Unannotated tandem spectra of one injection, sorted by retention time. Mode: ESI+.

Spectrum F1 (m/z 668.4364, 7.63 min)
```text
79.0543 [28]
81.0700 [39]
85.0649 [54]
88.0392 [237]
93.0696 [60]
95.0492 [29]
95.0855 [45]
101.0599 [27]
105.0699 [32]
107.0855 [87]
109.1012 [39]
111.0802 [61]
119.0856 [70]
121.1009 [101]
123.0805 [16]
125.0961 [16]
131.0860 [38]
133.1013 [51]
135.0807 [38]
135.1172 [42]
137.0961 [51]
147.0802 [16]
147.1169 [28]
149.0964 [30]
153.0915 [16]
155.1063 [54]
159.1172 [36]
161.0966 [37]
171.1161 [19]
175.1477 [46]
280.1907 [59]
298.2008 [88]
624.4501 [29]
632.4141 [44]
650.4261 [180]
668.4374 [999]
```

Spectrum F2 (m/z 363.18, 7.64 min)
```text
81.0699 [168]
93.0699 [206]
95.0854 [340]
105.0697 [208]
107.0854 [202]
109.0647 [195]
119.0855 [178]
121.1011 [170]
123.0802 [209]
131.0856 [150]
133.1011 [204]
135.0804 [177]
143.0852 [165]
145.1015 [184]
149.0957 [158]
157.1013 [301]
159.1163 [167]
161.0956 [163]
171.1167 [174]
175.1113 [170]
197.1324 [154]
217.1225 [165]
239.1427 [181]
257.1531 [200]
271.1328 [155]
271.1676 [185]
285.1482 [303]
299.1635 [404]
303.1586 [167]
317.1745 [270]
327.1580 [312]
327.1953 [147]
331.1529 [164]
345.1693 [554]
345.2065 [201]
363.1786 [999]
```

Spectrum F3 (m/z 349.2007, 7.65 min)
```text
81.0700 [303]
93.0698 [254]
97.0649 [238]
105.0698 [326]
107.0854 [370]
109.0647 [343]
119.0855 [355]
121.1015 [258]
131.0858 [274]
133.1009 [278]
135.0803 [285]
143.0855 [251]
145.1011 [358]
149.0958 [245]
151.0750 [276]
157.1010 [344]
159.1168 [413]
161.0964 [293]
171.1168 [299]
173.0959 [357]
183.1167 [267]
187.1122 [309]
229.1227 [250]
243.1388 [314]
257.1534 [269]
271.1336 [292]
271.1682 [362]
285.1481 [387]
285.1846 [449]
289.1789 [304]
303.1583 [299]
303.1952 [277]
313.1791 [528]
331.1528 [496]
331.1902 [782]
349.2004 [999]
```

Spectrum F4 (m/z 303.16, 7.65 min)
```text
105.0697 [101]
107.0853 [129]
109.1009 [94]
119.0855 [123]
123.0804 [100]
131.0859 [103]
133.1012 [113]
135.0802 [92]
143.0851 [104]
145.1013 [132]
147.0802 [111]
149.0964 [120]
151.0755 [112]
157.1013 [148]
159.1166 [111]
161.0965 [121]
169.1008 [103]
171.1167 [102]
173.0960 [130]
175.1116 [133]
183.1167 [149]
197.1326 [133]
199.1117 [91]
201.0904 [94]
201.1276 [121]
203.1069 [113]
211.1477 [116]
225.1277 [127]
239.1433 [137]
243.1376 [280]
254.1107 [227]
257.1532 [279]
261.1482 [99]
285.1485 [335]
285.1847 [268]
303.1579 [999]
```

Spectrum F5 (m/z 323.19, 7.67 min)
```text
93.0699 [334]
95.0854 [427]
97.0646 [297]
105.0698 [338]
107.0854 [480]
109.0647 [439]
109.1010 [387]
119.0856 [455]
121.1010 [336]
123.0806 [327]
133.1010 [412]
135.0803 [387]
145.1008 [372]
147.0805 [291]
157.1007 [322]
159.1172 [367]
161.0957 [371]
171.1167 [385]
173.1321 [313]
175.1114 [352]
177.0912 [303]
185.0958 [294]
187.1115 [316]
189.0909 [353]
199.1119 [286]
203.1062 [441]
217.1228 [325]
227.1431 [353]
231.1005 [315]
245.1168 [298]
245.1539 [394]
259.1689 [593]
263.1653 [313]
287.1638 [597]
305.1375 [290]
305.1740 [999]
```

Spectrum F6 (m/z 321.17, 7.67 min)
```text
81.0699 [163]
93.0698 [178]
95.0855 [182]
107.0854 [202]
109.0647 [209]
119.0853 [236]
121.1010 [159]
131.0856 [149]
133.1011 [209]
135.0804 [165]
145.1009 [185]
147.1165 [156]
149.0963 [170]
157.1007 [224]
159.0798 [159]
159.1165 [224]
161.0962 [181]
171.1165 [162]
173.0962 [198]
173.1324 [185]
177.0912 [175]
187.1113 [189]
197.1324 [171]
201.0907 [148]
201.1274 [197]
215.1430 [228]
229.1591 [158]
243.1376 [236]
257.1537 [358]
261.1482 [374]
275.1637 [312]
285.1482 [366]
285.1840 [150]
303.1586 [540]
303.1948 [206]
321.1687 [999]
```

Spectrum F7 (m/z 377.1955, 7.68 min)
```text
81.0700 [327]
93.0698 [268]
95.0491 [206]
95.0854 [222]
105.0700 [269]
107.0854 [215]
109.0647 [229]
109.1012 [174]
119.0856 [255]
121.1011 [167]
123.0801 [182]
133.1010 [244]
143.0856 [165]
145.1013 [204]
147.0805 [186]
149.0963 [179]
157.1008 [282]
159.1167 [218]
161.0957 [198]
163.0755 [164]
171.1168 [232]
173.0961 [177]
187.1115 [187]
201.0911 [164]
211.1119 [177]
213.1274 [167]
257.1536 [164]
281.1531 [177]
299.1636 [292]
313.1794 [316]
317.1746 [168]
331.1891 [176]
341.1748 [193]
345.1684 [201]
359.1849 [472]
377.1945 [999]
```

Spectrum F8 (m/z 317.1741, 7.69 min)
```text
81.0700 [122]
93.0697 [148]
95.0850 [137]
97.0646 [115]
105.0696 [136]
107.0854 [146]
119.0855 [149]
121.0650 [108]
131.0856 [148]
133.1012 [114]
141.0543 [208]
143.0854 [120]
145.1011 [136]
157.1011 [173]
159.1170 [116]
161.0960 [143]
169.1005 [112]
173.0959 [116]
183.1169 [117]
187.0601 [162]
197.1322 [184]
201.1277 [113]
211.1121 [124]
211.1480 [125]
215.1067 [122]
215.1437 [119]
243.1186 [183]
253.1596 [129]
257.1533 [147]
271.1335 [132]
271.1692 [244]
281.1531 [178]
299.1273 [145]
299.1638 [346]
299.2000 [150]
317.1743 [999]
```

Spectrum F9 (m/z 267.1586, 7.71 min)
```text
83.0491 [86]
93.0698 [137]
95.0854 [139]
97.0647 [321]
105.0698 [63]
107.0855 [91]
109.0648 [77]
109.1009 [60]
111.0803 [92]
119.0856 [99]
121.1010 [76]
123.0803 [161]
129.0909 [101]
133.1011 [76]
137.0960 [64]
139.0753 [135]
145.1012 [61]
147.1166 [70]
151.0753 [176]
151.1118 [143]
161.0960 [94]
161.1323 [85]
165.0909 [173]
165.1274 [65]
171.1169 [81]
175.1117 [99]
189.1271 [185]
193.1221 [291]
199.1114 [76]
207.1016 [68]
207.1378 [999]
217.1222 [432]
231.1376 [96]
235.1327 [915]
249.1482 [159]
267.1584 [865]
```

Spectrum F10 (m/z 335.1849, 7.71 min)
```text
93.0699 [226]
95.0491 [224]
95.0854 [308]
107.0854 [274]
109.0649 [238]
109.1011 [228]
119.0854 [354]
121.1010 [255]
133.1010 [365]
137.0959 [223]
145.1012 [291]
149.0960 [225]
157.1013 [305]
159.1166 [341]
161.0962 [237]
171.1166 [278]
173.1323 [332]
175.1115 [236]
187.1115 [296]
197.1323 [260]
201.1271 [246]
205.1218 [250]
229.1218 [236]
229.1580 [228]
243.1376 [367]
257.1528 [307]
271.1687 [495]
275.1636 [262]
289.1790 [362]
299.1634 [415]
299.1994 [225]
303.1582 [351]
317.1370 [273]
317.1742 [716]
317.2115 [441]
335.1841 [999]
```

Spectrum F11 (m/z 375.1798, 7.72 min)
```text
81.0699 [146]
93.0697 [150]
95.0492 [122]
95.0854 [170]
105.0696 [162]
107.0855 [175]
109.0648 [158]
109.1012 [176]
119.0854 [118]
121.0648 [117]
121.1011 [132]
123.0803 [151]
131.0857 [161]
133.1013 [127]
135.0804 [140]
143.0855 [122]
147.0805 [122]
157.1008 [143]
159.0804 [120]
159.1166 [143]
171.1170 [214]
173.0958 [127]
183.1168 [116]
187.1120 [152]
197.1323 [132]
209.1324 [117]
241.1224 [119]
269.1529 [189]
283.1681 [134]
311.1636 [174]
329.1737 [158]
339.1577 [133]
343.1534 [118]
357.1678 [286]
357.2061 [243]
375.1779 [999]
```

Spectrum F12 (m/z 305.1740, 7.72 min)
```text
95.0855 [138]
107.0855 [153]
109.0649 [145]
119.0856 [173]
121.1009 [126]
131.0853 [122]
133.1010 [122]
135.0805 [170]
145.1010 [185]
147.0801 [125]
151.0750 [157]
157.1010 [169]
159.1169 [182]
161.0960 [158]
163.0753 [211]
171.1164 [158]
173.1325 [139]
185.1322 [161]
187.1116 [145]
189.0907 [125]
199.1117 [165]
199.1479 [143]
201.1268 [127]
203.1066 [149]
205.1223 [239]
217.1221 [124]
227.1426 [164]
241.1587 [134]
245.1164 [134]
245.1534 [272]
247.1328 [130]
259.1318 [149]
259.1685 [250]
269.1532 [169]
287.1638 [501]
305.1740 [999]
```

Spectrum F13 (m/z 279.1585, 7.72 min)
```text
81.0699 [131]
95.0854 [212]
105.0699 [127]
107.0853 [189]
109.0648 [158]
119.0854 [193]
121.1010 [195]
131.0856 [170]
133.1011 [145]
135.0804 [162]
145.1010 [210]
149.0233 [252]
149.0957 [172]
157.1011 [141]
159.0806 [184]
159.1167 [251]
161.0964 [185]
163.1116 [193]
173.0963 [171]
173.1323 [248]
177.0913 [193]
187.1118 [194]
191.1062 [165]
201.0909 [131]
201.1271 [243]
205.1225 [184]
215.1434 [179]
219.1016 [187]
219.1377 [280]
229.1224 [211]
233.1169 [142]
233.1534 [405]
243.1375 [188]
247.1337 [206]
261.1480 [999]
279.1585 [838]
```

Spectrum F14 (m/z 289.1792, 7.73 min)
```text
93.0698 [144]
95.0857 [153]
105.0699 [171]
107.0854 [297]
109.0648 [219]
119.0853 [289]
121.1010 [152]
133.1011 [227]
135.0804 [190]
143.0854 [227]
145.1010 [250]
149.0961 [197]
151.0752 [160]
157.1010 [167]
159.1167 [189]
161.0956 [178]
169.1011 [180]
171.1163 [199]
173.0959 [251]
183.1168 [147]
185.1328 [188]
187.1113 [329]
189.1269 [171]
197.1326 [145]
201.1272 [172]
211.1479 [151]
213.1279 [213]
225.1279 [156]
229.1201 [197]
229.1576 [280]
231.1380 [245]
243.1369 [197]
243.1739 [170]
271.1331 [159]
271.1694 [606]
289.1795 [999]
```

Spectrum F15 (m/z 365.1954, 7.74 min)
```text
81.0698 [355]
93.0699 [351]
95.0853 [377]
105.0698 [308]
107.0853 [341]
109.0647 [404]
109.1009 [369]
119.0853 [423]
121.1012 [329]
123.0802 [335]
133.1008 [403]
135.0803 [379]
145.1012 [471]
149.0962 [326]
157.1012 [362]
159.1169 [320]
161.0958 [349]
171.1164 [323]
173.0953 [314]
175.1114 [320]
185.1326 [354]
187.1115 [361]
213.1273 [315]
231.1376 [307]
241.1585 [371]
245.1171 [336]
259.1680 [343]
269.1532 [451]
273.1481 [350]
283.1691 [421]
287.1634 [517]
301.1792 [584]
319.1903 [355]
329.1740 [673]
347.1848 [812]
365.1956 [999]
```

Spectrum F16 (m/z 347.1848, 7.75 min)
```text
81.0700 [125]
93.0697 [140]
95.0856 [187]
107.0855 [162]
109.0646 [145]
109.1013 [165]
119.0854 [180]
121.1012 [131]
133.1007 [141]
135.0805 [167]
145.1010 [175]
147.0802 [132]
147.1168 [132]
149.0958 [133]
157.1010 [225]
159.1168 [158]
161.0960 [127]
171.1158 [146]
173.0961 [123]
183.1163 [126]
185.1320 [139]
197.1329 [128]
213.1271 [123]
223.1479 [134]
227.1061 [152]
227.1425 [142]
241.1218 [141]
241.1578 [129]
269.1532 [235]
283.1687 [259]
287.1634 [173]
301.1789 [266]
311.1632 [189]
315.1587 [173]
329.1744 [539]
347.1843 [999]
```

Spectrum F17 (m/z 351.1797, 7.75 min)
```text
81.0699 [307]
93.0699 [365]
95.0855 [345]
105.0697 [334]
107.0854 [543]
109.0647 [307]
109.1011 [322]
119.0854 [348]
121.0645 [331]
131.0855 [340]
133.1008 [393]
145.1012 [388]
149.0960 [376]
157.1012 [424]
159.1169 [477]
161.0957 [314]
163.1119 [362]
171.1163 [443]
173.0961 [318]
175.1116 [357]
185.1319 [337]
193.1219 [351]
213.1270 [333]
217.1219 [303]
231.1376 [412]
255.1372 [299]
273.1480 [455]
277.1412 [438]
287.1634 [461]
305.1733 [367]
315.1577 [454]
315.1946 [372]
319.1535 [342]
333.1683 [684]
333.2061 [419]
351.1780 [999]
```

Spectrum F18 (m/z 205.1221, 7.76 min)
```text
79.0542 [10]
85.0284 [189]
91.0542 [19]
93.0699 [37]
95.0490 [9]
95.0853 [9]
105.0698 [30]
107.0854 [51]
109.0647 [14]
117.0697 [22]
119.0854 [85]
121.0647 [17]
121.1011 [81]
123.0801 [11]
129.0697 [9]
131.0854 [29]
133.1010 [14]
135.0804 [17]
135.1165 [14]
143.0851 [11]
145.0649 [17]
145.1010 [91]
147.0804 [32]
149.0959 [12]
159.0805 [30]
159.1166 [63]
161.0958 [17]
163.0752 [14]
163.1116 [109]
164.0829 [11]
175.1114 [25]
177.0909 [14]
177.1266 [20]
187.0746 [12]
187.1116 [38]
205.1221 [999]
```

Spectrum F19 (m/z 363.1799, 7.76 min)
```text
83.0492 [172]
95.0490 [167]
95.0854 [219]
105.0698 [160]
107.0855 [256]
109.0645 [167]
109.1011 [177]
119.0855 [246]
133.1010 [216]
135.0805 [186]
145.1010 [214]
147.0804 [163]
157.1009 [268]
159.1170 [205]
161.0960 [225]
171.1166 [195]
173.0957 [163]
183.1167 [210]
187.1112 [170]
197.1335 [170]
225.1281 [185]
239.1428 [184]
257.1530 [190]
271.1684 [214]
281.1530 [184]
285.1476 [280]
299.1632 [415]
299.1998 [169]
303.1584 [257]
317.1743 [315]
327.1580 [264]
327.1948 [176]
331.1534 [180]
345.1687 [572]
345.2066 [269]
363.1782 [999]
```

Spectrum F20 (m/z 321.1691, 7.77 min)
```text
81.0699 [117]
85.0649 [107]
93.0697 [135]
95.0854 [130]
105.0698 [122]
107.0854 [181]
109.0647 [136]
119.0855 [143]
131.0854 [115]
133.1011 [179]
135.0802 [126]
145.1010 [176]
147.1167 [117]
149.0961 [109]
157.1006 [149]
159.1169 [145]
161.0959 [122]
171.1162 [135]
173.0959 [155]
173.1323 [176]
175.1111 [119]
187.1116 [132]
197.1321 [119]
201.0903 [109]
215.1069 [113]
215.1429 [202]
229.1219 [116]
243.1382 [236]
257.1531 [228]
261.1479 [207]
275.1636 [251]
285.1477 [203]
285.1842 [119]
303.1579 [399]
303.1942 [159]
321.1675 [999]
```

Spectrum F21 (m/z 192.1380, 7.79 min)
```text
91.0541 [23]
94.0650 [119]
100.0756 [58]
119.0490 [988]
128.0193 [30]
163.1115 [32]
192.1379 [999]
```

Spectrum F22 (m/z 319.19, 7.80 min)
```text
93.0699 [359]
95.0853 [281]
105.0697 [287]
107.0854 [372]
111.0441 [301]
119.0854 [378]
121.0646 [362]
133.1009 [360]
135.0802 [292]
143.0855 [301]
145.1011 [447]
147.0802 [303]
157.1010 [415]
159.1166 [438]
161.0965 [286]
171.1167 [503]
173.0961 [302]
173.1322 [300]
185.1325 [295]
187.1115 [297]
189.1270 [333]
199.1113 [361]
213.1272 [298]
227.1427 [301]
241.1226 [286]
241.1579 [293]
245.1540 [314]
255.1369 [371]
255.1739 [292]
259.1330 [392]
273.1482 [807]
273.1841 [385]
283.1685 [401]
301.1428 [806]
301.1788 [863]
319.1899 [999]
```

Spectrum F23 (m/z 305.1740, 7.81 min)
```text
93.0699 [116]
97.0647 [115]
105.0698 [119]
107.0855 [151]
109.0646 [140]
119.0854 [135]
121.1012 [122]
123.0802 [115]
131.0853 [115]
133.1010 [123]
135.0802 [140]
145.1009 [160]
151.0751 [227]
157.1010 [213]
159.1169 [226]
161.0958 [154]
171.1167 [181]
173.1327 [118]
185.0956 [121]
185.1321 [166]
187.1113 [163]
189.0909 [116]
199.1117 [156]
199.1483 [149]
201.1267 [130]
203.1062 [136]
217.1228 [117]
227.1425 [176]
231.1378 [120]
241.1582 [166]
245.1533 [294]
259.1689 [296]
269.1532 [192]
287.1285 [121]
287.1636 [513]
305.1737 [999]
```

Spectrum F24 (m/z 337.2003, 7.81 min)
```text
81.0698 [107]
95.0853 [127]
97.0284 [240]
105.0698 [115]
107.0854 [149]
109.0645 [146]
119.0855 [165]
121.1010 [112]
123.0803 [162]
131.0851 [107]
133.1008 [163]
151.0752 [335]
157.1013 [123]
159.1165 [122]
161.0960 [143]
171.1171 [128]
173.1320 [114]
175.1115 [135]
185.1329 [107]
189.1273 [198]
199.1114 [131]
207.1372 [158]
213.1276 [110]
217.1226 [169]
231.1376 [134]
235.1325 [860]
259.1322 [161]
273.1490 [139]
273.1817 [113]
291.1583 [138]
301.1787 [166]
305.1373 [142]
305.1740 [139]
319.1530 [222]
319.1902 [229]
337.2002 [999]
```

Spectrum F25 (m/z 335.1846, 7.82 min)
```text
81.0699 [303]
83.0492 [275]
93.0697 [260]
95.0855 [265]
105.0696 [248]
107.0854 [235]
109.0648 [257]
119.0853 [340]
121.1010 [237]
123.0800 [231]
133.1009 [313]
135.0803 [263]
145.1011 [259]
157.1014 [301]
159.1165 [300]
161.0961 [241]
171.1164 [263]
173.0959 [235]
175.1113 [219]
185.1327 [252]
187.1115 [246]
215.1064 [222]
229.1227 [238]
243.1375 [232]
257.1164 [246]
257.1534 [301]
261.1679 [266]
271.1689 [483]
275.1282 [220]
289.1789 [388]
299.1635 [343]
303.1587 [230]
317.1370 [546]
317.1740 [652]
317.2298 [261]
335.1838 [999]
```

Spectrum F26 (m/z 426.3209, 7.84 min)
```text
79.0543 [21]
81.0700 [55]
84.0807 [25]
88.0392 [67]
93.0698 [46]
95.0854 [79]
99.0804 [21]
101.0596 [30]
105.0699 [29]
107.0854 [76]
109.1011 [79]
119.0854 [37]
121.0282 [27]
121.1011 [53]
123.1167 [25]
128.0705 [17]
133.1011 [29]
135.1167 [26]
137.0960 [157]
145.1011 [20]
147.1167 [28]
149.1322 [19]
152.1069 [21]
159.1167 [25]
163.1114 [20]
170.1174 [73]
173.1322 [17]
175.1478 [23]
254.2112 [29]
330.2788 [39]
348.2895 [91]
366.3002 [101]
372.2893 [29]
390.3003 [34]
408.3111 [106]
426.3214 [999]
```

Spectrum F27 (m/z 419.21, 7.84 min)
```text
81.0699 [186]
83.0492 [148]
85.0648 [171]
93.0701 [235]
95.0490 [174]
95.0854 [252]
97.0648 [167]
105.0699 [285]
107.0853 [237]
109.0649 [239]
109.1010 [174]
119.0855 [204]
121.1011 [187]
123.0803 [152]
131.0854 [212]
133.1015 [229]
135.0803 [294]
137.0599 [165]
137.0962 [169]
145.1009 [179]
147.1166 [140]
149.0959 [169]
151.0753 [150]
159.1169 [189]
161.0961 [206]
171.1165 [215]
173.0960 [191]
175.1115 [166]
185.0962 [153]
225.1672 [291]
295.1690 [150]
355.1903 [177]
383.1847 [183]
401.1957 [197]
401.2337 [157]
419.2096 [999]
```

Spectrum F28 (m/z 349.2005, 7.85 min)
```text
93.0697 [229]
95.0491 [186]
95.0852 [263]
105.0699 [254]
107.0854 [253]
109.1012 [205]
119.0854 [219]
121.1011 [237]
123.0804 [248]
133.1011 [241]
135.0800 [198]
145.1008 [286]
151.0754 [273]
157.1008 [243]
159.1171 [268]
161.0957 [185]
171.1164 [293]
173.0960 [245]
183.1167 [189]
187.1116 [250]
201.1269 [198]
215.1066 [201]
229.1228 [247]
243.1374 [206]
257.1539 [237]
271.1680 [196]
285.1483 [248]
285.1843 [342]
289.1424 [224]
303.1582 [214]
303.1945 [190]
313.1790 [335]
317.1385 [186]
331.1528 [310]
331.1898 [561]
349.2002 [999]
```

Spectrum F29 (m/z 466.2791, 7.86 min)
```text
81.0698 [35]
84.0444 [112]
85.0646 [30]
95.0489 [28]
95.0852 [26]
102.0549 [146]
105.0700 [24]
107.0854 [31]
109.0647 [29]
119.0852 [36]
123.0804 [28]
124.0756 [87]
125.0601 [37]
128.0704 [25]
133.1011 [35]
135.0799 [32]
142.0860 [75]
147.1168 [25]
151.0752 [24]
157.1009 [32]
171.1166 [26]
175.1116 [26]
187.1116 [28]
201.1277 [26]
203.1429 [24]
222.1487 [59]
234.1489 [111]
301.1787 [35]
385.2006 [26]
413.1938 [26]
413.2344 [28]
430.2588 [27]
431.2010 [53]
448.2693 [999]
449.2175 [27]
466.2795 [691]
```

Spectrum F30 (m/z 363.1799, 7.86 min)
```text
81.0701 [170]
83.0492 [233]
93.0698 [210]
95.0492 [193]
95.0853 [254]
105.0699 [190]
107.0852 [200]
109.0644 [177]
119.0855 [210]
121.1012 [184]
123.0805 [169]
135.0804 [190]
145.1010 [223]
147.0808 [180]
157.1008 [208]
161.0960 [186]
171.1169 [275]
183.1161 [188]
187.1109 [179]
197.1322 [177]
199.1114 [195]
211.1479 [176]
229.1222 [258]
243.1386 [195]
257.1523 [199]
271.1700 [180]
281.1526 [175]
285.1480 [281]
299.1635 [284]
303.1582 [196]
317.1750 [276]
327.1579 [322]
331.1538 [210]
345.1689 [474]
345.2068 [198]
363.1786 [999]
```

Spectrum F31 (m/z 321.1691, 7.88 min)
```text
93.0698 [85]
95.0853 [117]
105.0698 [96]
107.0854 [125]
109.0648 [119]
119.0854 [123]
121.1010 [104]
123.0803 [117]
133.1008 [112]
135.0801 [97]
145.1011 [137]
149.0959 [86]
157.1013 [114]
159.0802 [89]
159.1169 [119]
161.0959 [95]
171.1162 [110]
173.0956 [119]
173.1322 [99]
175.1113 [107]
177.0901 [90]
183.1160 [87]
187.1118 [109]
201.1265 [111]
215.1431 [103]
229.1217 [95]
243.1376 [170]
257.1528 [157]
261.1478 [181]
275.1631 [146]
285.1475 [125]
285.1833 [92]
289.1429 [99]
303.1578 [277]
303.1942 [130]
321.1672 [999]
```

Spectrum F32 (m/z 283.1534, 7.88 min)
```text
81.0699 [83]
83.0856 [191]
85.0284 [218]
93.0697 [66]
95.0854 [82]
99.0439 [61]
107.0854 [469]
109.0647 [107]
121.0646 [64]
121.1010 [108]
123.0801 [67]
125.0960 [999]
135.0805 [73]
139.0752 [176]
139.1116 [105]
141.0545 [255]
145.1011 [185]
149.0596 [343]
155.1066 [90]
159.1168 [75]
163.0756 [81]
163.1115 [93]
165.0910 [136]
181.1221 [440]
187.1115 [129]
191.0703 [79]
191.1064 [172]
205.1222 [291]
209.0806 [187]
219.1378 [85]
223.0991 [84]
223.1325 [780]
227.0907 [59]
233.1176 [69]
251.0910 [64]
251.1280 [63]
```

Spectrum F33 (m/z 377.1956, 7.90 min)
```text
81.0700 [250]
93.0699 [268]
95.0489 [217]
95.0854 [271]
105.0701 [253]
107.0856 [270]
109.0647 [305]
109.1011 [225]
119.0854 [269]
121.0646 [181]
123.0801 [206]
131.0855 [184]
133.1008 [191]
135.0806 [201]
145.1009 [264]
147.0804 [220]
149.0960 [216]
151.0755 [184]
157.1008 [248]
159.1162 [202]
161.0962 [255]
171.1167 [173]
183.1165 [181]
211.1117 [199]
239.1442 [199]
257.1530 [184]
285.1484 [186]
299.1633 [246]
313.1791 [322]
317.1748 [216]
331.1897 [242]
341.1746 [313]
345.1690 [278]
359.1469 [203]
359.1854 [497]
377.1946 [999]
```

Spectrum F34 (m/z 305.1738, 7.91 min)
```text
93.0698 [152]
95.0854 [131]
107.0853 [197]
109.0647 [179]
109.1011 [134]
119.0853 [152]
121.1010 [131]
133.1012 [138]
135.0803 [168]
143.0855 [132]
145.1012 [140]
151.0751 [179]
157.1012 [187]
159.1164 [210]
161.0961 [210]
163.0751 [201]
171.1162 [191]
175.1113 [146]
185.0958 [137]
185.1321 [154]
187.1115 [179]
189.0906 [130]
199.1113 [158]
203.1059 [145]
205.1219 [183]
213.1267 [141]
227.1428 [189]
231.1379 [183]
241.1579 [187]
245.1533 [301]
247.1324 [135]
259.1686 [293]
269.1533 [152]
287.1280 [129]
287.1637 [575]
305.1738 [999]
```

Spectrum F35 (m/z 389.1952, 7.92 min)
```text
81.0699 [127]
93.0701 [169]
95.0490 [128]
95.0854 [127]
105.0699 [124]
107.0855 [209]
109.0648 [131]
109.1011 [130]
119.0856 [169]
121.1012 [120]
123.0805 [127]
133.1009 [115]
135.0803 [132]
143.0856 [98]
145.1013 [122]
147.0803 [106]
149.0960 [100]
157.1014 [104]
159.1167 [101]
161.0958 [141]
169.1013 [111]
171.1169 [101]
175.0753 [100]
187.1114 [111]
199.1119 [125]
265.1580 [102]
283.1690 [98]
297.1832 [98]
311.1622 [117]
325.1789 [213]
329.1749 [116]
343.1906 [163]
353.1742 [185]
371.1847 [235]
371.2239 [123]
389.1941 [999]
```

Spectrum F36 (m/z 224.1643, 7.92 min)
```text
136.0756 [23]
148.0753 [15]
150.0911 [36]
152.1068 [44]
163.0991 [42]
164.1068 [258]
178.1223 [44]
180.1380 [17]
206.1538 [719]
224.1644 [999]
```

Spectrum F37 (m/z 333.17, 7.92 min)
```text
81.0699 [187]
93.0700 [185]
95.0852 [189]
105.0699 [184]
107.0854 [192]
109.1012 [161]
119.0853 [228]
131.0855 [157]
133.1007 [189]
135.0805 [201]
145.1009 [215]
149.0960 [162]
157.1011 [245]
159.1165 [168]
161.0957 [179]
171.1170 [206]
173.0961 [147]
185.1318 [176]
187.1116 [149]
199.1111 [183]
213.1271 [156]
227.1432 [156]
241.1217 [168]
241.1584 [189]
255.1377 [184]
269.1534 [227]
273.1486 [200]
283.1691 [294]
287.1637 [453]
287.1995 [150]
297.1483 [186]
297.1841 [153]
301.1788 [323]
315.1581 [398]
315.1949 [327]
333.1678 [999]
```

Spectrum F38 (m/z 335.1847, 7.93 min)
```text
81.0699 [254]
93.0698 [293]
95.0853 [287]
105.0695 [212]
107.0854 [319]
109.0646 [234]
109.1011 [283]
119.0853 [338]
121.1009 [233]
123.0802 [239]
131.0856 [202]
133.1012 [288]
145.1010 [314]
147.1165 [248]
157.1010 [287]
159.1166 [316]
161.0962 [197]
171.1165 [273]
173.0957 [270]
173.1325 [276]
183.1160 [218]
187.1113 [294]
201.1273 [213]
205.1223 [231]
215.1067 [255]
219.1375 [204]
233.1165 [336]
243.1372 [198]
257.1532 [313]
271.1687 [335]
289.1792 [342]
299.1635 [343]
299.1996 [230]
317.1745 [543]
317.2118 [460]
335.1844 [999]
```

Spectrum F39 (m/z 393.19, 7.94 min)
```text
81.0699 [333]
93.0699 [419]
95.0488 [387]
95.0854 [433]
105.0696 [336]
107.0855 [574]
109.0648 [463]
119.0857 [344]
121.1011 [330]
123.0803 [329]
131.0854 [320]
133.1009 [410]
135.0800 [342]
145.1017 [334]
147.0806 [284]
147.1168 [296]
157.1004 [392]
159.0802 [279]
159.1167 [280]
161.0959 [353]
171.1170 [347]
173.0960 [351]
173.1324 [299]
203.1061 [292]
255.1380 [378]
269.1529 [444]
315.1584 [345]
329.1738 [445]
339.1942 [278]
343.1529 [295]
347.1845 [316]
357.1657 [345]
361.1641 [323]
375.1774 [482]
375.2181 [386]
393.1877 [999]
```

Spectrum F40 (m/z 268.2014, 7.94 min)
```text
83.0491 [432]
142.0973 [390]
186.1598 [999]
268.2015 [166]
```
